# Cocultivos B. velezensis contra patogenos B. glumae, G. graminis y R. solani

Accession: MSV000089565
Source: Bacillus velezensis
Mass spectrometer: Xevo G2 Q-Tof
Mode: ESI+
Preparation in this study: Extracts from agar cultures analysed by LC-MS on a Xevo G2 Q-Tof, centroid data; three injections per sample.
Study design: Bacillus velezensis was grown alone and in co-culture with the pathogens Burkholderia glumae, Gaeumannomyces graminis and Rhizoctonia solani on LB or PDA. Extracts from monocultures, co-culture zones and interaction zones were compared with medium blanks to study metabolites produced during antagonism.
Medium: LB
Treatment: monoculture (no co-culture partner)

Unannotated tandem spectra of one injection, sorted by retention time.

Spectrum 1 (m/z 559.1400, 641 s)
* 559.1394 -> 100
* 549.5946 -> 1
* 479.2500 -> 1
* 459.2805 -> 2
* 442.3430 -> 1
* 412.6555 -> 1
* 333.1883 -> 1
* 255.0976 -> 2
* 133.0908 -> 1
* 89.0615 -> 5

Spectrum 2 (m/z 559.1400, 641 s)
* 559.1376 -> 100
* 543.3850 -> 2
* 525.2942 -> 1
* 457.3177 -> 1
* 435.1957 -> 3
* 371.8015 -> 1
* 335.2893 -> 1
* 298.2680 -> 2
* 198.1038 -> 1
* 147.1153 -> 2

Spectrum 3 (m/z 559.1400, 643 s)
* 559.1408 -> 100
* 500.4023 -> 12
* 392.0666 -> 4
* 349.1952 -> 3
* 305.2711 -> 6
* 270.9955 -> 5
* 179.1208 -> 3
* 171.0690 -> 3
* 121.1068 -> 7
* 89.0617 -> 5

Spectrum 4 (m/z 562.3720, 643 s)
* 562.3727 -> 100
* 523.2853 -> 3
* 441.8189 -> 3
* 314.1590 -> 5
* 314.0418 -> 2
* 281.0887 -> 2
* 136.0657 -> 5
* 117.0724 -> 5
* 88.0752 -> 5
* 57.0703 -> 2

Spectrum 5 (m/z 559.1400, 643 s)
* 559.1433 -> 100
* 424.1019 -> 5
* 411.3545 -> 9
* 375.2106 -> 6
* 366.1685 -> 6
* 333.1956 -> 6
* 266.2277 -> 8
* 111.0865 -> 6
* 89.0639 -> 14
* 83.0893 -> 4

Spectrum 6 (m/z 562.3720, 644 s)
* 562.3754 -> 100
* 530.5685 -> 3
* 451.2573 -> 3
* 341.1599 -> 3
* 328.3138 -> 3
* 315.1793 -> 3
* 277.8410 -> 4
* 223.1260 -> 6
* 190.0848 -> 3
* 107.0873 -> 4

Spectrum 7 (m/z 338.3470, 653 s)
* 121.1048 -> 44
* 107.0898 -> 52
* 97.1057 -> 57
* 97.0686 -> 37
* 95.0879 -> 74
* 93.0729 -> 88
* 83.0876 -> 100
* 81.0730 -> 48
* 79.0570 -> 51
* 69.0738 -> 62

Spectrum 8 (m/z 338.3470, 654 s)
* 121.1062 -> 42
* 107.0887 -> 48
* 97.1049 -> 73
* 97.0679 -> 51
* 95.0887 -> 66
* 93.0729 -> 100
* 83.0882 -> 86
* 81.0737 -> 77
* 79.0578 -> 47
* 69.0728 -> 48

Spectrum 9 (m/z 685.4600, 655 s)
* 342.2077 -> 22
* 328.1931 -> 19
* 229.1235 -> 20
* 227.1785 -> 93
* 201.1269 -> 62
* 200.1897 -> 17
* 199.1855 -> 100
* 185.1701 -> 18
* 183.1163 -> 17
* 86.0995 -> 78

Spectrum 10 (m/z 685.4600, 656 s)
* 342.2080 -> 8
* 328.1985 -> 20
* 229.1226 -> 9
* 227.1810 -> 36
* 201.1290 -> 43
* 200.1870 -> 12
* 199.1852 -> 100
* 185.1675 -> 11
* 183.1184 -> 10
* 86.0993 -> 51

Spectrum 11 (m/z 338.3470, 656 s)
* 121.1056 -> 43
* 109.1042 -> 39
* 107.0891 -> 52
* 97.1053 -> 71
* 95.0884 -> 76
* 93.0737 -> 100
* 83.0892 -> 87
* 81.0734 -> 63
* 79.0572 -> 56
* 69.0726 -> 55

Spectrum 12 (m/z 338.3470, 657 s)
* 121.1060 -> 50
* 107.0889 -> 71
* 97.1044 -> 77
* 97.0677 -> 54
* 95.0890 -> 84
* 93.0729 -> 100
* 83.0882 -> 86
* 81.0724 -> 77
* 79.0577 -> 63
* 69.0723 -> 71

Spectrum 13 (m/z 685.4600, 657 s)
* 328.1958 -> 33
* 267.2433 -> 18
* 229.1217 -> 26
* 227.1823 -> 77
* 215.1084 -> 14
* 202.1324 -> 18
* 201.1284 -> 66
* 199.1863 -> 99
* 183.1155 -> 17
* 86.1000 -> 100

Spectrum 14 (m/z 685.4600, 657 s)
* 342.2125 -> 12
* 328.1940 -> 27
* 296.2036 -> 14
* 267.2469 -> 12
* 229.1175 -> 25
* 227.1798 -> 50
* 201.1274 -> 87
* 199.1849 -> 100
* 185.1680 -> 21
* 86.0998 -> 68

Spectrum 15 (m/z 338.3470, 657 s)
* 121.1045 -> 40
* 107.0901 -> 48
* 97.1046 -> 57
* 97.0686 -> 42
* 95.0898 -> 88
* 93.0735 -> 75
* 83.0889 -> 100
* 81.0728 -> 65
* 79.0565 -> 54
* 69.0731 -> 53

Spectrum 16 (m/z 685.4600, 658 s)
* 328.1959 -> 15
* 229.1232 -> 28
* 227.1809 -> 53
* 213.1665 -> 11
* 201.1266 -> 43
* 199.1837 -> 100
* 185.1713 -> 16
* 183.1145 -> 17
* 154.1566 -> 8
* 86.0997 -> 64

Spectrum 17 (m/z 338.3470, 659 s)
* 107.0881 -> 61
* 97.1034 -> 73
* 97.0671 -> 44
* 95.0877 -> 96
* 93.0727 -> 96
* 91.0569 -> 47
* 83.0881 -> 100
* 81.0733 -> 50
* 79.0581 -> 54
* 69.0723 -> 71

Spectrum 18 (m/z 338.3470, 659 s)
* 121.1039 -> 62
* 97.1050 -> 69
* 97.0687 -> 52
* 95.0894 -> 62
* 93.0738 -> 74
* 83.0880 -> 100
* 81.0741 -> 56
* 79.0575 -> 64
* 77.0408 -> 36
* 69.0731 -> 49

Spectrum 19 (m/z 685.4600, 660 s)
* 328.1926 -> 21
* 267.2499 -> 9
* 229.1214 -> 19
* 227.1797 -> 50
* 215.1101 -> 14
* 201.1286 -> 46
* 199.1844 -> 100
* 185.1696 -> 20
* 183.1164 -> 13
* 86.0995 -> 57

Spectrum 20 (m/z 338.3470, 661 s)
* 135.1202 -> 42
* 121.1034 -> 49
* 107.0888 -> 62
* 97.1040 -> 100
* 95.0874 -> 90
* 93.0735 -> 89
* 83.0891 -> 97
* 81.0728 -> 69
* 79.0580 -> 61
* 69.0738 -> 77

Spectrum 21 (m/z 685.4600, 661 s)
* 342.2079 -> 10
* 329.1953 -> 9
* 328.1918 -> 21
* 229.1251 -> 12
* 227.1795 -> 49
* 201.1270 -> 39
* 200.1878 -> 14
* 199.1851 -> 100
* 185.1692 -> 10
* 86.0994 -> 55

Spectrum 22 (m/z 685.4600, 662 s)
* 342.2079 -> 31
* 328.1937 -> 42
* 229.1254 -> 18
* 227.1806 -> 45
* 213.1651 -> 15
* 201.1273 -> 61
* 200.1888 -> 16
* 199.1852 -> 100
* 185.1695 -> 18
* 86.0996 -> 77

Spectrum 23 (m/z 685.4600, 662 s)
* 342.2116 -> 13
* 328.1943 -> 25
* 296.2021 -> 14
* 229.1248 -> 26
* 227.1794 -> 79
* 215.1020 -> 13
* 201.1264 -> 71
* 199.1851 -> 100
* 185.1707 -> 18
* 86.0990 -> 79

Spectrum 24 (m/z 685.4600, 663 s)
* 342.2053 -> 11
* 328.1918 -> 17
* 296.2083 -> 9
* 267.2518 -> 10
* 229.1204 -> 9
* 227.1795 -> 48
* 201.1271 -> 58
* 199.1840 -> 100
* 185.1645 -> 10
* 86.0988 -> 62

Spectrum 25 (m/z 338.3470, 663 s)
* 135.1216 -> 44
* 107.0875 -> 66
* 97.1053 -> 70
* 97.0686 -> 49
* 95.0885 -> 100
* 93.0742 -> 91
* 86.0628 -> 41
* 83.0888 -> 79
* 81.0733 -> 59
* 69.0728 -> 55

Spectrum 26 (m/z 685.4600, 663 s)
* 342.2035 -> 18
* 328.1917 -> 25
* 296.2003 -> 15
* 229.1206 -> 29
* 227.1808 -> 52
* 215.1056 -> 13
* 201.1273 -> 18
* 199.1848 -> 100
* 154.1606 -> 14
* 86.1000 -> 68

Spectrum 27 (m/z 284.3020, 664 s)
* 284.3013 -> 41
* 116.1108 -> 9
* 114.0957 -> 8
* 106.0904 -> 25
* 102.0944 -> 62
* 88.0780 -> 100
* 81.0719 -> 8
* 74.0623 -> 16
* 71.0518 -> 9
* 57.0392 -> 9

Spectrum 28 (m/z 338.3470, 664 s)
* 265.0275 -> 60
* 248.9939 -> 68
* 107.0895 -> 35
* 97.1050 -> 63
* 97.0682 -> 37
* 95.0882 -> 96
* 93.0729 -> 57
* 83.0882 -> 100
* 81.0717 -> 47
* 69.0727 -> 35

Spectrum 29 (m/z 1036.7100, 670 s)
* 483.3510 -> 58
* 465.3399 -> 43
* 441.2783 -> 59
* 370.2658 -> 84
* 352.2543 -> 100
* 328.1922 -> 58
* 227.1808 -> 82
* 201.1283 -> 35
* 199.1848 -> 64
* 86.0992 -> 41

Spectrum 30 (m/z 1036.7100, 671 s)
* 483.3505 -> 70
* 465.3376 -> 46
* 441.2781 -> 63
* 370.2643 -> 86
* 352.2539 -> 100
* 328.1910 -> 63
* 227.1805 -> 89
* 201.1282 -> 43
* 199.1846 -> 55
* 86.0997 -> 54

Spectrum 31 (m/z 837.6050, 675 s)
* 837.6866 -> 1
* 837.6002 -> 100

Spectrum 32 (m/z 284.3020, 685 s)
* 284.3004 -> 100
* 144.1409 -> 2
* 130.1257 -> 4
* 117.1131 -> 1
* 116.1102 -> 12
* 102.0945 -> 9
* 100.0801 -> 3
* 88.0789 -> 1
* 85.1053 -> 1
* 72.0475 -> 9

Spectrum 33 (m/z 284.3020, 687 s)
* 284.3004 -> 100
* 144.1418 -> 2
* 130.1259 -> 6
* 117.1131 -> 2
* 116.1102 -> 15
* 114.0956 -> 1
* 102.0937 -> 8
* 100.0786 -> 6
* 95.0898 -> 1
* 72.0474 -> 8

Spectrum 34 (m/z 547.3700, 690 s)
* 547.3691 -> 100
* 404.2526 -> 5
* 403.2521 -> 35
* 361.2059 -> 5
* 346.2134 -> 2
* 345.2103 -> 13

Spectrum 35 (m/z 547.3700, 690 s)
* 547.3707 -> 100
* 405.2581 -> 1
* 404.2570 -> 8
* 403.2523 -> 37
* 361.2053 -> 3
* 345.2098 -> 12
* 298.3542 -> 2

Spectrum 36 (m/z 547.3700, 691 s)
* 547.3694 -> 100
* 404.2560 -> 6
* 403.2528 -> 38
* 361.2018 -> 3
* 346.2146 -> 2
* 345.2108 -> 10

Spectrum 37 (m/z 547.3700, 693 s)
* 547.3688 -> 100
* 404.2548 -> 8
* 403.2527 -> 35
* 361.2041 -> 3
* 346.2169 -> 3
* 345.2098 -> 13
* 303.1644 -> 1
* 298.3539 -> 2

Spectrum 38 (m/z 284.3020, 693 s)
* 284.3026 -> 100
* 130.1273 -> 3
* 116.1097 -> 21
* 106.0911 -> 7
* 102.0975 -> 6
* 100.0759 -> 7
* 95.0879 -> 2
* 88.0773 -> 5
* 72.0467 -> 9
* 70.0695 -> 3

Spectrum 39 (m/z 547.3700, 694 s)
* 547.3691 -> 100
* 404.2560 -> 7
* 403.2530 -> 31
* 361.2059 -> 4
* 346.2152 -> 3
* 345.2106 -> 10
* 298.3493 -> 2

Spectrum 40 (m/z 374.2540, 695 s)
* 178.1340 -> 9
* 177.1318 -> 100
* 161.0994 -> 12
* 149.1364 -> 8
* 149.1006 -> 6
* 137.0999 -> 34
* 135.0840 -> 10
* 133.1051 -> 12
* 119.0893 -> 40
* 91.0571 -> 53

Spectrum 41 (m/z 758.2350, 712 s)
* 342.0242 -> 10
* 341.0241 -> 47
* 326.9726 -> 24
* 282.0582 -> 20
* 281.0569 -> 100
* 267.0051 -> 11
* 221.0890 -> 30
* 207.0375 -> 15
* 149.0489 -> 17
* 147.0695 -> 34

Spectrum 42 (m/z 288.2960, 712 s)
* 288.2990 -> 53
* 270.2878 -> 20
* 250.9707 -> 14
* 203.0114 -> 13
* 139.9532 -> 11
* 138.9549 -> 14
* 106.0872 -> 43
* 102.0936 -> 22
* 88.0792 -> 100
* 68.0585 -> 9

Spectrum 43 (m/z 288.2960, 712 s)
* 288.2941 -> 34
* 270.2829 -> 18
* 205.0290 -> 13
* 149.1124 -> 27
* 106.0909 -> 100
* 102.0973 -> 26
* 88.0785 -> 71
* 86.0665 -> 13
* 71.0664 -> 21
* 70.0681 -> 53

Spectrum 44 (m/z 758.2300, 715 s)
* 342.0242 -> 11
* 341.0243 -> 49
* 326.9722 -> 24
* 282.0571 -> 20
* 281.0569 -> 100
* 267.0048 -> 10
* 221.0890 -> 29
* 207.0368 -> 17
* 149.0491 -> 17
* 147.0695 -> 35

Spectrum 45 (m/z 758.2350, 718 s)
* 342.0247 -> 12
* 341.0246 -> 50
* 326.9725 -> 26
* 282.0577 -> 21
* 281.0567 -> 100
* 267.0053 -> 12
* 221.0895 -> 31
* 207.0368 -> 17
* 149.0487 -> 17
* 147.0694 -> 36

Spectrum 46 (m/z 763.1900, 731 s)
* 763.1876 -> 100
* 343.0210 -> 3
* 328.9691 -> 2
* 284.0539 -> 2
* 283.0555 -> 6
* 282.0574 -> 4
* 281.0556 -> 4
* 222.0914 -> 2
* 148.0696 -> 2
* 147.0680 -> 4

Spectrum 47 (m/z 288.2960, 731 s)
* 288.2941 -> 89
* 270.2848 -> 26
* 252.9523 -> 14
* 250.9719 -> 33
* 248.9944 -> 15
* 136.1011 -> 14
* 135.0969 -> 23
* 106.0886 -> 90
* 88.0787 -> 100
* 70.0699 -> 28

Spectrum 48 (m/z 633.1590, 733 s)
* 633.2307 -> 1
* 633.1593 -> 100

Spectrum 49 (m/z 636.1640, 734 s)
* 636.1596 -> 100
* 125.0716 -> 1

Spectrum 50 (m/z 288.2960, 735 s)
* 288.2999 -> 31
* 270.2804 -> 17
* 251.9718 -> 13
* 250.9469 -> 12
* 248.9936 -> 23
* 222.9417 -> 9
* 178.9680 -> 10
* 106.0897 -> 71
* 88.0795 -> 100
* 70.0681 -> 31

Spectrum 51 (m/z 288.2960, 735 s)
* 288.2939 -> 31
* 270.2920 -> 9
* 250.9672 -> 16
* 248.9972 -> 16
* 203.0031 -> 11
* 116.0537 -> 8
* 106.0889 -> 40
* 94.0626 -> 8
* 88.0777 -> 100
* 70.0670 -> 10

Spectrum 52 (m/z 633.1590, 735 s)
* 633.1599 -> 100
* 431.2662 -> 1
* 283.0545 -> 1
* 268.9981 -> 1
* 240.0856 -> 1

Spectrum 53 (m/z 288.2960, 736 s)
* 288.2979 -> 28
* 270.2824 -> 18
* 250.9739 -> 12
* 248.9932 -> 33
* 224.2385 -> 10
* 106.0906 -> 61
* 102.0950 -> 16
* 88.0796 -> 100
* 70.0746 -> 9
* 70.0687 -> 24

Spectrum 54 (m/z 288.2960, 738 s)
* 288.2945 -> 67
* 270.2911 -> 17
* 247.0141 -> 17
* 244.2646 -> 10
* 151.0708 -> 12
* 106.0885 -> 59
* 98.0126 -> 35
* 88.0793 -> 100
* 77.0341 -> 12
* 70.0692 -> 63

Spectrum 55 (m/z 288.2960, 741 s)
* 288.2982 -> 37
* 270.2867 -> 22
* 248.9895 -> 17
* 222.9615 -> 12
* 205.0187 -> 12
* 106.0901 -> 76
* 102.0934 -> 13
* 88.0784 -> 100
* 70.0803 -> 24
* 70.0692 -> 19

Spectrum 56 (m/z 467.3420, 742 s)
* 467.3413 -> 100
* 386.1876 -> 1
* 324.2253 -> 2
* 323.2242 -> 12
* 265.1787 -> 1
* 172.1286 -> 1
* 151.0057 -> 1

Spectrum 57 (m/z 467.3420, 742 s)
* 467.3426 -> 100
* 431.4712 -> 1
* 385.1836 -> 1
* 324.2305 -> 1
* 323.2246 -> 13
* 211.0442 -> 1
* 116.0571 -> 1

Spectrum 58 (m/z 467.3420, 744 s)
* 467.3425 -> 100
* 324.2287 -> 3
* 323.2257 -> 18
* 172.1122 -> 1
* 149.0268 -> 2

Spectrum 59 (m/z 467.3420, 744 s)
* 467.3441 -> 100
* 324.2305 -> 5
* 323.2268 -> 17
* 321.9928 -> 1
* 149.0255 -> 1
* 121.0302 -> 1

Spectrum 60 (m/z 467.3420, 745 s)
* 467.3437 -> 100
* 337.0152 -> 1
* 324.2319 -> 2
* 323.2254 -> 16
* 321.9926 -> 1
* 286.0339 -> 1
* 234.0499 -> 1
* 206.0100 -> 1
* 149.0290 -> 2
* 116.0535 -> 1

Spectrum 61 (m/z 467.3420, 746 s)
* 467.3445 -> 100
* 356.1599 -> 1
* 336.0088 -> 2
* 324.2368 -> 2
* 323.2274 -> 29
* 195.1807 -> 1
* 171.1065 -> 1
* 153.0733 -> 1
* 149.0278 -> 1
* 144.0819 -> 2

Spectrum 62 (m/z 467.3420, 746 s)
* 467.3434 -> 100
* 385.1693 -> 2
* 338.0240 -> 2
* 324.2332 -> 2
* 323.2275 -> 15
* 274.0554 -> 3
* 217.0800 -> 2
* 172.1209 -> 1
* 159.0079 -> 2
* 111.0973 -> 2

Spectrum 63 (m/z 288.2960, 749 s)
* 288.2935 -> 34
* 270.2860 -> 8
* 248.9949 -> 20
* 205.0218 -> 12
* 194.9941 -> 7
* 167.9534 -> 7
* 106.0912 -> 37
* 102.0986 -> 9
* 88.0790 -> 100
* 70.0671 -> 25

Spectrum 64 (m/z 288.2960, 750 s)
* 288.2951 -> 35
* 250.9828 -> 18
* 248.9935 -> 24
* 207.0010 -> 13
* 106.0912 -> 73
* 102.0941 -> 13
* 88.0790 -> 100
* 81.0731 -> 14
* 71.0891 -> 12
* 70.0683 -> 31

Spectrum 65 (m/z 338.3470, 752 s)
* 257.2721 -> 15
* 256.2691 -> 100
* 102.0944 -> 6
* 88.0785 -> 10

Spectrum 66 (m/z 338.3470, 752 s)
* 257.2723 -> 16
* 256.2692 -> 100
* 102.0945 -> 9
* 88.0790 -> 14

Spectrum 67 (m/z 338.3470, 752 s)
* 257.2713 -> 20
* 256.2686 -> 100
* 102.0945 -> 10
* 88.0789 -> 12

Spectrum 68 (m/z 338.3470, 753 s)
* 257.2713 -> 15
* 256.2689 -> 100
* 102.0941 -> 11
* 88.0787 -> 14

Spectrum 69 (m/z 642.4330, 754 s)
* 642.4309 -> 100
* 495.0369 -> 2
* 482.0438 -> 1
* 471.2331 -> 1
* 456.0176 -> 1
* 454.0171 -> 1
* 121.0176 -> 1

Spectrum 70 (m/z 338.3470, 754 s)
* 257.2720 -> 18
* 256.2685 -> 100
* 102.0946 -> 10
* 88.0791 -> 15

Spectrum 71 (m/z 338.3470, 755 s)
* 257.2726 -> 16
* 256.2690 -> 100
* 116.1106 -> 5
* 102.0933 -> 10
* 88.0784 -> 15
* 83.0880 -> 5

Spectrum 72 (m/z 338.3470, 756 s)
* 257.2719 -> 14
* 256.2686 -> 100
* 102.0949 -> 10
* 97.1056 -> 4
* 95.0876 -> 5
* 88.0788 -> 12
* 83.0893 -> 5

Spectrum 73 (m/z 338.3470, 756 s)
* 257.2723 -> 17
* 256.2692 -> 100
* 116.1096 -> 6
* 102.0941 -> 10
* 97.1041 -> 5
* 95.0882 -> 8
* 93.0722 -> 9
* 88.0785 -> 11
* 83.0888 -> 9
* 69.0731 -> 6

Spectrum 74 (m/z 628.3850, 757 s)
* 628.3844 -> 48
* 517.2601 -> 17
* 516.2576 -> 60
* 405.1343 -> 21
* 404.1309 -> 100
* 248.1696 -> 4
* 136.0430 -> 53
* 134.0635 -> 25

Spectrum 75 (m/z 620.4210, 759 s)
* 620.4189 -> 100
* 468.0449 -> 1

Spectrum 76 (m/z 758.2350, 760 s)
* 342.0248 -> 12
* 341.0246 -> 53
* 326.9725 -> 26
* 282.0576 -> 21
* 281.0571 -> 100
* 267.0059 -> 12
* 221.0893 -> 31
* 207.0371 -> 18
* 149.0496 -> 19
* 147.0695 -> 38

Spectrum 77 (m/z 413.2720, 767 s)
* 327.9648 -> 25
* 326.9672 -> 54
* 302.1326 -> 25
* 301.1463 -> 58
* 189.0209 -> 100
* 171.0125 -> 15
* 133.0111 -> 18
* 116.0556 -> 60
* 88.0261 -> 27
* 73.0510 -> 28

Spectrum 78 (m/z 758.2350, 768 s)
* 342.0243 -> 13
* 341.0241 -> 53
* 326.9722 -> 26
* 282.0576 -> 22
* 281.0571 -> 100
* 267.0057 -> 11
* 221.0895 -> 30
* 207.0371 -> 18
* 149.0495 -> 21
* 147.0694 -> 38

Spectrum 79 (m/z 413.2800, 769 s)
* 413.2739 -> 17
* 326.9709 -> 18
* 301.1469 -> 78
* 230.2616 -> 8
* 202.2155 -> 6
* 190.0200 -> 8
* 189.0218 -> 100
* 171.0105 -> 28
* 116.0557 -> 28
* 73.0533 -> 6

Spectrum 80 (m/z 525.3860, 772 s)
* 525.3845 -> 100
* 382.2735 -> 4
* 381.2690 -> 29
* 323.2241 -> 4

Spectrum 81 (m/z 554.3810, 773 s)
* 554.3788 -> 100
* 544.2945 -> 2
* 514.4094 -> 1
* 508.1703 -> 1
* 471.0438 -> 1
* 470.0232 -> 1
* 381.1608 -> 1
* 283.2671 -> 1
* 252.2350 -> 1
* 198.0409 -> 1

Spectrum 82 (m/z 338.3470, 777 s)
* 121.1050 -> 37
* 107.0888 -> 47
* 97.1048 -> 80
* 97.0679 -> 42
* 95.0893 -> 77
* 93.0730 -> 87
* 83.0882 -> 100
* 81.0731 -> 63
* 79.0570 -> 50
* 69.0729 -> 54

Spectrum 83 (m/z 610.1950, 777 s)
* 400.9909 -> 31
* 355.0764 -> 39
* 281.0571 -> 66
* 268.9899 -> 30
* 268.0053 -> 19
* 267.0049 -> 100
* 221.0892 -> 55
* 149.0489 -> 17
* 147.0695 -> 32
* 73.0498 -> 25

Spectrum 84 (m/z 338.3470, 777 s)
* 121.1039 -> 44
* 107.0887 -> 63
* 97.1041 -> 84
* 97.0687 -> 43
* 95.0887 -> 85
* 93.0729 -> 99
* 83.0887 -> 100
* 81.0729 -> 61
* 79.0573 -> 51
* 69.0730 -> 66

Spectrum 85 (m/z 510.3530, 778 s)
* 510.3524 -> 100
* 420.2384 -> 4
* 391.1917 -> 4
* 356.2830 -> 4
* 331.1797 -> 4
* 331.1544 -> 10
* 237.1522 -> 6
* 186.0936 -> 4
* 113.0807 -> 3
* 88.0781 -> 9

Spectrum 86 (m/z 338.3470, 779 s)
* 121.1045 -> 44
* 107.0886 -> 63
* 97.1042 -> 90
* 97.0676 -> 45
* 95.0887 -> 86
* 93.0730 -> 95
* 83.0886 -> 100
* 81.0732 -> 80
* 79.0574 -> 52
* 69.0729 -> 59

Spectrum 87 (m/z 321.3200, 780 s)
* 265.0248 -> 52
* 248.9944 -> 85
* 107.0892 -> 31
* 97.1037 -> 36
* 95.0884 -> 100
* 93.0728 -> 64
* 83.0883 -> 50
* 81.0729 -> 66
* 79.0571 -> 36
* 69.0734 -> 32

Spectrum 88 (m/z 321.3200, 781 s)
* 281.0567 -> 28
* 265.0259 -> 35
* 248.9943 -> 58
* 109.1062 -> 30
* 97.1041 -> 35
* 95.0885 -> 100
* 93.0734 -> 35
* 83.0887 -> 32
* 81.0737 -> 63
* 69.0727 -> 30

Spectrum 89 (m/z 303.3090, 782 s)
* 265.0197 -> 33
* 135.1194 -> 23
* 121.1055 -> 30
* 109.1043 -> 24
* 107.0891 -> 51
* 93.0720 -> 100
* 91.0586 -> 73
* 88.0781 -> 34
* 81.0722 -> 52
* 67.0564 -> 38

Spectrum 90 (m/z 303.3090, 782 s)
* 248.9947 -> 85
* 212.2523 -> 22
* 121.1030 -> 61
* 109.1002 -> 22
* 95.0893 -> 66
* 93.0733 -> 77
* 91.0581 -> 100
* 88.0788 -> 63
* 81.0742 -> 28
* 79.0581 -> 83

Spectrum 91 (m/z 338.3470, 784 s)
* 121.1044 -> 41
* 107.0884 -> 52
* 97.1048 -> 81
* 97.0682 -> 51
* 95.0885 -> 91
* 93.0729 -> 80
* 83.0888 -> 100
* 81.0729 -> 69
* 79.0574 -> 40
* 69.0730 -> 65

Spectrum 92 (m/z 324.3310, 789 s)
* 324.3320 -> 100
* 250.9854 -> 3
* 156.1421 -> 3
* 142.1273 -> 3
* 87.1029 -> 2
* 86.0994 -> 52

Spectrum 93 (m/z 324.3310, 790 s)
* 324.3316 -> 100
* 250.9855 -> 3
* 156.1405 -> 2
* 142.1262 -> 3
* 87.1024 -> 2
* 86.0994 -> 47

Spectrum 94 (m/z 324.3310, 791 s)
* 324.3319 -> 100
* 267.0224 -> 2
* 250.9878 -> 2
* 156.1396 -> 3
* 142.1245 -> 2
* 86.0997 -> 44
* 84.0828 -> 2

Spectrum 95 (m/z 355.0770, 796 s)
* 313.3354 -> 59
* 268.9770 -> 20
* 267.9972 -> 27
* 267.0047 -> 84
* 253.9548 -> 12
* 252.9496 -> 36
* 250.9732 -> 100
* 166.9882 -> 15
* 165.9789 -> 13
* 73.0496 -> 98

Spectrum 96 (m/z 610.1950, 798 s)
* 400.9907 -> 34
* 355.0764 -> 37
* 281.0567 -> 68
* 268.9900 -> 33
* 268.0050 -> 22
* 267.0047 -> 100
* 221.0892 -> 55
* 149.0493 -> 20
* 147.0690 -> 36
* 73.0499 -> 27

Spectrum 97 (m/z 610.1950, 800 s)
* 400.9915 -> 30
* 355.0766 -> 37
* 281.0570 -> 67
* 268.9898 -> 34
* 268.0050 -> 20
* 267.0046 -> 100
* 221.0892 -> 53
* 149.0493 -> 19
* 147.0695 -> 34
* 73.0498 -> 24

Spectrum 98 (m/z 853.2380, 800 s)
* 853.2379 -> 100
* 357.0712 -> 1

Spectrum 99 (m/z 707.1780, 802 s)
* 707.1788 -> 100
* 540.3250 -> 1

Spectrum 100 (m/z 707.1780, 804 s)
* 707.1785 -> 100
* 694.4794 -> 1
* 539.3228 -> 2
* 465.9642 -> 1
* 362.2488 -> 1
* 357.0810 -> 1
* 345.0233 -> 1
* 270.0116 -> 1
* 247.2508 -> 1
* 222.9895 -> 1
